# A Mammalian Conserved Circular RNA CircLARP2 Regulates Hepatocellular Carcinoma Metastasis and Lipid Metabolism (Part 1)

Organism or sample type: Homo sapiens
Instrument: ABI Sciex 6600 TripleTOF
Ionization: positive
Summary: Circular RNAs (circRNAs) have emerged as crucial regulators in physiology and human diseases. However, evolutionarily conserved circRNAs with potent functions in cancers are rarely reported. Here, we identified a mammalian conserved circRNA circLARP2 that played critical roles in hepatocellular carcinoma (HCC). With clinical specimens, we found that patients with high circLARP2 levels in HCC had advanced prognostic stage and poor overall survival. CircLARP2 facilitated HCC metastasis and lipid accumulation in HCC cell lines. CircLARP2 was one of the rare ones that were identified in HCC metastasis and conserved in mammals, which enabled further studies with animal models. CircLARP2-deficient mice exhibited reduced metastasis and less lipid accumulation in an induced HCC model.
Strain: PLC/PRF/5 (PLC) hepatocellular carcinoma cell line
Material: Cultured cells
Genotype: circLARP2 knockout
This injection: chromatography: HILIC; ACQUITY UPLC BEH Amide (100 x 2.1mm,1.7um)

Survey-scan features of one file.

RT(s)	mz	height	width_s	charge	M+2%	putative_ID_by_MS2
1046	862.7837	1.0e9	6	1	23
1046	888.7993	5.9e8	7	1	-	TG 53:3, C56H102O6 [M+NH4]+
1046	836.7683	5.4e8	6	1	19	TG 49:1, C52H98O6 [M+NH4]+
1046	563.5024	2.3e8	6	1	9
1046	589.5179	1.9e8	6	1	-	C38H69O4+
1046	906.7913	1.0e8	5	1	-
1046	649.5177	9.7e7	6	1	-
1046	810.7529	9.0e7	6	1	15
1046	537.4870	7.2e7	6	1	9
1046	535.5076	5.5e7	8	1	-
1046	841.7239	4.5e7	6	1	14
1046	806.7578	2.7e7	7	1	28	C51H100NO5+
1046	509.4920	2.6e7	7	1	8
1046	561.5233	2.6e7	10	1	-
1047	640.6015	6.2e7	5	1	12	CE 16:1, C43H74O2 [M+NH4]+
1047	1263.1700	5.0e7	5	1	44	C86H152NO4+
1047	623.5022	4.9e7	5	1	-	C41H67O4+
1047	1237.1542	4.4e7	5	1	42
1047	880.7764	3.6e7	5	1	-
1048	369.3507	1.6e9	6	1	4	C27H45+
1048	645.5568	5.1e7	5	1	13
1049	952.8305	8.5e7	9	1	-	TG 58:6, C61H106O6 [M+NH4]+
1050	978.8463	6.0e7	7	1	37	TG 60:7, C63H108O6 [M+NH4]+
1050	914.8147	9.7e7	6	1	-	TG 55:4, C58H104O6 [M+NH4]+
1050	671.5724	9.2e7	3	1	14
1050	666.6171	6.1e7	4	1	16	CE 18:2, C45H76O2 [M+NH4]+
1051	934.8199	2.8e7	4	1	-	C61H108NO5+
1052	908.8099	1.1e8	4	1	34
1052	907.7704	8.5e7	3	-	-	C57H104NaO6+
1052	563.5388	6.1e7	4	1	11
1052	882.7916	4.1e7	4	1	34
1052	537.5235	3.4e7	4	1	-
1052	609.5226	2.6e7	4	1	-
1052	930.8441	1.8e8	11	1	24
1052	881.7548	9.3e7	4	1	-	C55H102O6 [M+Na]+
1053	905.8304	2.3e8	9	1	-
1054	603.5333	1.4e9	7	1	10	C39H71O4+
1055	876.7989	4.2e9	7	1	22	TG 52:2, C55H102O6 [M+NH4]+
1055	902.8146	2.5e9	8	1	28	TG 54:3, C57H104O6 [M+NH4]+
1055	577.5178	1.7e9	6	1	10
1055	1735.5685	2.7e7	5	1	70
1056	850.7836	1.8e9	7	1	20
1056	551.5024	4.2e8	7	1	9
1056	824.7684	2.6e8	6	1	18
1059	855.7400	3.1e7	11	1	-
1059	928.8307	3.3e8	7	1	-	TG 56:4, C59H106O6 [M+NH4]+
1059	629.5488	6.2e7	6	1	-	C41H73O4+
1059	744.6634	6.2e7	5	1	15	CE 24:5, C51H82O2 [M+NH4]+
1059	884.8044	3.0e7	8	-	-
1059	832.7734	2.9e7	5	1	-	C53H98O5 [M+NH4]+
1060	908.7691	2.8e7	5	1	-
1060	575.5022	9.6e7	13	1	-
1060	601.5178	3.7e7	10	1	-	C39H69O4+
1060	858.7895	2.7e7	4	1	-	C55H100O5 [M+NH4]+
1061	369.3508	3.7e8	4	1	4	C27H45+
1061	954.8464	1.1e8	6	1	-	TG 58:5, C61H108O6 [M+NH4]+
1061	770.6792	7.2e7	3	1	18
1061	839.7875	5.7e7	8	-	-
1062	936.8357	5.2e7	7	1	-	C61H110NO5+
1062	895.7700	4.6e7	7	1	21	C56H104O6 [M+Na]+
1063	890.8146	8.6e8	6	1	25	TG 53:2, C56H104O6 [M+NH4]+
1063	916.8304	5.1e8	6	1	-	TG 55:3, C58H106O6 [M+NH4]+
1063	591.5336	2.1e8	7	1	10	C38H71O4+
1063	617.5490	1.5e8	5	1	11	C40H73O4+
1063	589.5541	1.1e8	6	1	-
1063	910.8205	3.9e7	10	1	-	C59H104O5 [M+NH4]+
1063	921.7847	2.9e7	6	1	21
1063	864.7989	4.6e8	7	1	21	TG 51:1, C54H102O6 [M+NH4]+
1063	535.5074	2.6e8	6	1	-
1063	561.5230	1.3e8	7	-	-
1063	549.4866	9.4e7	15	1	-	C35H65O4+
1063	565.5180	7.9e7	8	1	10	C36H69O4+
1063	944.8599	6.5e7	6	1	-
1063	980.8618	4.2e7	8	1	47	TG 60:6, C63H110O6 [M+NH4]+
1063	589.5181	3.1e7	7	1	-
1063	869.7543	3.0e7	7	1	18
1063	817.7628	2.8e7	7	1	18	C53H101O5+
1063	523.4713	2.8e7	13	1	-	C33H63O4+
1064	563.5387	3.2e8	7	1	9
1064	834.7890	1.9e8	7	1	-	C53H100O5 [M+NH4]+
1064	808.7734	1.7e8	6	1	22	TG O-48:1, C51H98O5 [M+NH4]+
1064	509.4919	1.1e8	5	1	7
1064	838.7827	8.3e7	8	-	-	TG 49:0, C52H100O6 [M+NH4]+
1064	1006.8772	3.1e7	6	1	32	TG 62:7, C65H112O6 [M+NH4]+
1064	782.7578	3.1e7	5	1	17	TG O-46:0, C49H96O5 [M+NH4]+
1064	934.8240	2.9e7	5	1	-
1065	862.8194	6.8e7	6	1	-
1065	813.7285	3.4e7	6	1	17
1066	537.5233	1.7e8	6	1	8
1066	860.8046	8.4e7	6	1	-	C55H106NO5+
1066	942.8460	7.6e7	6	1	-	TG 57:4, C60H108O6 [M+NH4]+
1066	562.5264	5.0e7	7	-	-
1066	839.7438	4.1e7	6	1	17
1066	587.5386	3.6e7	6	1	-	C39H71O3+
1067	673.5879	6.7e7	4	1	13
1070	369.3506	4.2e9	5	1	4	C27H45+
1070	668.6325	3.0e8	6	1	13	CE 18:1, C45H78O2 [M+NH4]+
1070	1319.2323	2.9e8	5	1	50
1070	1019.9497	8.8e7	6	1	36
1070	243.2103	5.2e7	6	1	-	C18H27+
